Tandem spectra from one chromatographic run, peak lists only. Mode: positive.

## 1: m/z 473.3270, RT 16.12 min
130.9948 | 7 / 132.0018 | 33 / 132.9916 | 3 / 134.0007 | 12 / 150.0138 | 2 / 185.0414 | 2 / 199.0585 | 8 / 200.0656 | 100
201.0663 | 10 / 202.0637 | 34 / 213.0739 | 2 / 267.1206 | 11 / 268.1295 | 3 / 269.1218 | 3 / 335.1824 | 2 / 473.3257 | 48

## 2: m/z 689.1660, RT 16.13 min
689.1649 | 100 / 689.6105 | 1

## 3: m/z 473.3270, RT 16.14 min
130.9939 | 5 / 132.0025 | 30 / 132.9962 | 2 / 134.0002 | 11 / 199.0588 | 7 / 200.0652 | 100 / 201.0700 | 7 / 202.0637 | 35
267.1198 | 11 / 268.1265 | 5 / 269.1190 | 6 / 270.1292 | 2 / 335.1870 | 2 / 473.3263 | 51

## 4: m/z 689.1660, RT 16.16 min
511.3840 | 1 / 689.1650 | 100

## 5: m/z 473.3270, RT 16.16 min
130.9950 | 8 / 132.0019 | 33 / 132.9931 | 2 / 133.0050 | 3 / 134.0014 | 10 / 150.0123 | 3 / 199.0574 | 8 / 200.0658 | 100
201.0687 | 7 / 202.0633 | 33 / 203.0609 | 2 / 267.1226 | 9 / 268.1262 | 3 / 269.1180 | 3 / 473.3249 | 56

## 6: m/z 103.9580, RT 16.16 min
65.0427 | 56 / 77.0397 | 100 / 78.0335 | 12 / 78.0417 | 60 / 79.0447 | 26 / 79.0587 | 28 / 80.0528 | 40 / 92.0510 | 96
93.0548 | 29 / 93.0652 | 26

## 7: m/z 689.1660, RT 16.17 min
95.0887 | 1 / 689.1655 | 100

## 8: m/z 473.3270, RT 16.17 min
130.9942 | 6 / 132.0026 | 31 / 134.0004 | 10 / 150.0119 | 4 / 199.0589 | 9 / 200.0658 | 100 / 201.0667 | 9 / 202.0640 | 33
215.0686 | 2 / 267.1221 | 10 / 268.1251 | 3 / 269.1164 | 5 / 335.1813 | 3 / 337.1803 | 3 / 473.3250 | 46

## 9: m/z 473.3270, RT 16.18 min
130.9925 | 8 / 132.0016 | 33 / 132.9969 | 7 / 134.0001 | 11 / 145.0134 | 2 / 152.0098 | 2 / 199.0576 | 9 / 200.0652 | 100
201.0683 | 8 / 202.0633 | 34 / 203.0673 | 3 / 267.1207 | 9 / 268.1257 | 4 / 269.1184 | 4 / 335.1833 | 4 / 473.3249 | 51

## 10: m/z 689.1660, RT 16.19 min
109.1024 | 1 / 134.0019 | 1 / 135.0227 | 1 / 159.1151 | 1 / 268.1291 | 1 / 338.8011 | 1 / 408.4395 | 1 / 455.3362 | 1
537.3685 | 1 / 559.4216 | 1 / 576.2798 | 1 / 621.2977 | 1 / 632.3344 | 4 / 634.3310 | 1 / 648.3652 | 2 / 649.3615 | 1
674.1403 | 1 / 689.1638 | 100

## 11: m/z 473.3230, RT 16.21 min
69.0670 | 2 / 130.9944 | 6 / 132.0026 | 26 / 132.9918 | 7 / 134.0006 | 14 / 150.0134 | 3 / 198.0433 | 2 / 199.0572 | 10
200.0655 | 100 / 201.0660 | 13 / 202.0632 | 26 / 203.0764 | 4 / 267.1083 | 3 / 267.1248 | 9 / 268.1314 | 3 / 269.1192 | 7
337.1914 | 4 / 473.3277 | 46

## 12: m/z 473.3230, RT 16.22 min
107.0528 | 4 / 130.9941 | 11 / 132.0017 | 42 / 132.9942 | 5 / 134.0000 | 14 / 150.0120 | 4 / 185.0471 | 2 / 199.0605 | 8
200.0659 | 100 / 201.0539 | 3 / 201.0670 | 15 / 202.0645 | 27 / 267.1231 | 10 / 268.1274 | 3 / 269.1197 | 6 / 335.1815 | 6
337.1857 | 3 / 473.3255 | 62

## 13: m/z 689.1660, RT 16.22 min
123.1122 | 1 / 168.0012 | 2 / 222.0980 | 2 / 290.2216 | 2 / 513.3242 | 2 / 521.3724 | 2 / 532.2061 | 2 / 537.3590 | 2
584.4343 | 2 / 592.3077 | 2 / 632.3326 | 17 / 633.3239 | 4 / 634.3361 | 4 / 648.3698 | 18 / 649.3688 | 12 / 650.3635 | 7
675.9794 | 2 / 689.1618 | 100

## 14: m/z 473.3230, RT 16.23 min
130.9956 | 5 / 132.0016 | 36 / 132.9853 | 6 / 133.8508 | 3 / 134.0004 | 11 / 135.1218 | 4 / 149.0052 | 3 / 185.0373 | 3
199.0583 | 14 / 200.0652 | 100 / 201.0613 | 17 / 202.0633 | 43 / 203.0714 | 8 / 204.8472 | 4 / 267.1219 | 10 / 335.1803 | 7
337.1809 | 5 / 473.3249 | 48

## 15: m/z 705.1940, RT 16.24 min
74.0959 | 1 / 123.0944 | 1 / 174.1300 | 2 / 267.0016 | 1 / 270.9958 | 1 / 290.1868 | 1 / 302.2140 | 1 / 308.2981 | 2
343.0113 | 1 / 453.3138 | 1 / 560.6096 | 1 / 646.5707 | 1 / 684.9323 | 1 / 705.1958 | 100

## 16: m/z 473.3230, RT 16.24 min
107.0541 | 5 / 116.0555 | 3 / 130.9935 | 10 / 132.0008 | 38 / 132.9963 | 4 / 133.9987 | 12 / 185.0426 | 5 / 199.0573 | 13
200.0653 | 100 / 201.0524 | 3 / 201.0698 | 15 / 202.0630 | 50 / 267.1219 | 12 / 268.1373 | 4 / 269.1161 | 4 / 335.1619 | 3
335.1848 | 6 / 473.3242 | 56

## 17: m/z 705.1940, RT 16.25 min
174.1317 | 2 / 281.0508 | 1 / 286.0981 | 1 / 292.2939 | 1 / 314.1576 | 1 / 705.1931 | 100

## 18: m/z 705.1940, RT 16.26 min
174.1306 | 2 / 201.0683 | 1 / 266.1711 | 1 / 574.9847 | 1 / 705.1951 | 100

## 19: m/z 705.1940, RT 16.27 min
144.0801 | 1 / 174.1315 | 1 / 349.6712 | 1 / 705.1935 | 100

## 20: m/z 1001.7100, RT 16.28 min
165.1291 | 1 / 291.2337 | 5 / 319.2259 | 1 / 347.2234 | 53 / 348.2271 | 7 / 665.4597 | 1 / 677.4785 | 1 / 693.4740 | 47
694.4761 | 13 / 695.4732 | 1 / 974.7217 | 1 / 1001.7121 | 100

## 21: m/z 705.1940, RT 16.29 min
173.0941 | 1 / 174.1316 | 2 / 270.9820 | 1 / 659.5393 | 1 / 705.1937 | 100

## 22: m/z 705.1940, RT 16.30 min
121.1039 | 1 / 159.1090 | 1 / 174.1319 | 1 / 255.1257 | 1 / 281.0499 | 1 / 319.1449 | 1 / 334.1634 | 1 / 495.4454 | 1
506.2828 | 1 / 705.1944 | 100

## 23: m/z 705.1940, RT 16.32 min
109.1001 | 2 / 167.9994 | 2 / 179.1420 | 2 / 252.1396 | 1 / 279.1808 | 1 / 302.2032 | 1 / 344.1904 | 1 / 345.2272 | 2
398.8375 | 1 / 542.4125 | 1 / 544.3993 | 1 / 559.4639 | 1 / 589.5078 | 1 / 601.5034 | 1 / 617.8483 | 2 / 661.3538 | 1
701.8245 | 1 / 705.1960 | 100

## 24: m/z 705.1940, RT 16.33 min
133.1109 | 2 / 137.1369 | 1 / 144.0867 | 2 / 151.0846 | 1 / 175.1329 | 3 / 251.0822 | 2 / 256.2486 | 1 / 261.2337 | 1
269.9785 | 1 / 327.0862 | 2 / 347.0127 | 2 / 352.1857 | 1 / 434.3501 | 4 / 441.2384 | 2 / 471.2892 | 1 / 644.5139 | 3
645.5652 | 2 / 705.1964 | 100

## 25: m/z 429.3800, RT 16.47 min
95.0888 | 3 / 107.0887 | 5 / 119.0896 | 6 / 121.0681 | 3 / 131.0848 | 3 / 135.0836 | 6 / 136.0883 | 4 / 137.0990 | 17
149.0979 | 10 / 163.1146 | 12 / 164.0867 | 8 / 164.1166 | 3 / 165.0940 | 100 / 166.0976 | 9 / 175.1130 | 4 / 177.0941 | 7
191.1109 | 8 / 205.1247 | 8

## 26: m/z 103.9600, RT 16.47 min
65.0415 | 93 / 80.0618 | 81 / 89.0434 | 100 / 92.0549 | 85 / 93.0814 | 100

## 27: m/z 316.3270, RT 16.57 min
70.0672 | 48 / 71.0734 | 5 / 85.1058 | 8 / 88.0791 | 86 / 100.0739 | 8 / 102.0939 | 21 / 106.0901 | 73 / 118.9180 | 8
165.0736 | 5 / 197.0786 | 5 / 198.1278 | 4 / 213.1244 | 4 / 232.1184 | 4 / 237.1086 | 6 / 272.3046 | 4 / 298.3117 | 22
298.3274 | 9 / 316.3242 | 100

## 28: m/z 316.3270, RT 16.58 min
70.0668 | 38 / 71.0692 | 4 / 83.0901 | 4 / 86.0622 | 6 / 88.0783 | 85 / 89.0858 | 5 / 98.1019 | 5 / 102.0938 | 30
106.0898 | 72 / 192.9781 | 5 / 213.1143 | 6 / 238.1454 | 4 / 246.1277 | 6 / 266.1447 | 5 / 298.3000 | 6 / 298.3163 | 11
299.3310 | 10 / 316.3267 | 100

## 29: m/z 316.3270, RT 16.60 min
55.0547 | 4 / 70.0681 | 47 / 71.0695 | 5 / 87.0694 | 5 / 88.0784 | 77 / 89.0816 | 8 / 91.0618 | 5 / 101.0811 | 4
102.0896 | 19 / 106.0881 | 81 / 174.1311 | 7 / 233.1198 | 4 / 273.2975 | 4 / 298.3111 | 29 / 298.3339 | 9 / 299.3040 | 5
300.1676 | 4 / 316.3272 | 100

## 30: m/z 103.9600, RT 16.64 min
65.0416 | 8 / 66.0476 | 7 / 77.0433 | 9 / 78.0413 | 17 / 79.0413 | 7 / 80.0566 | 6 / 90.0384 | 6 / 92.0518 | 100
93.0600 | 45

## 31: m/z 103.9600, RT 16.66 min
65.0350 | 73 / 65.0438 | 10 / 66.0503 | 22 / 77.0423 | 21 / 79.0526 | 18 / 80.0485 | 23 / 80.0567 | 7 / 81.0672 | 8
81.8932 | 13 / 89.0386 | 20 / 92.0493 | 100 / 93.0584 | 45

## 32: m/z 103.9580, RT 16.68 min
65.0401 | 46 / 67.0548 | 16 / 77.0400 | 30 / 78.0332 | 19 / 79.0536 | 16 / 80.0523 | 20 / 80.0596 | 27 / 92.0511 | 37
93.0581 | 100

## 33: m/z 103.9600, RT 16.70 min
61.0119 | 11 / 65.0419 | 69 / 67.0450 | 11 / 67.0572 | 16 / 78.0397 | 8 / 79.0565 | 39 / 90.0360 | 18 / 91.0453 | 20
91.0564 | 10 / 92.0526 | 100 / 93.0591 | 77

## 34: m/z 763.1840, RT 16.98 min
147.0683 | 7 / 149.0478 | 7 / 149.0687 | 3 / 221.0888 | 4 / 222.0902 | 3 / 223.0870 | 4 / 268.9985 | 3 / 281.0546 | 8
282.0547 | 8 / 283.0529 | 15 / 284.0544 | 5 / 285.0499 | 3 / 328.9692 | 4 / 341.0215 | 3 / 342.0214 | 3 / 343.0211 | 8
344.0211 | 4 / 763.1832 | 100

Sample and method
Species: Bacillus velezensis and Burkholderia glumae
MS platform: Xevo G2 Q-Tof
Preparation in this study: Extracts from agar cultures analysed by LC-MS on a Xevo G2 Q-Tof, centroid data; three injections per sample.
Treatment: co-culture with B. glumae
Setting: co-culture zone, pathogen side
Project: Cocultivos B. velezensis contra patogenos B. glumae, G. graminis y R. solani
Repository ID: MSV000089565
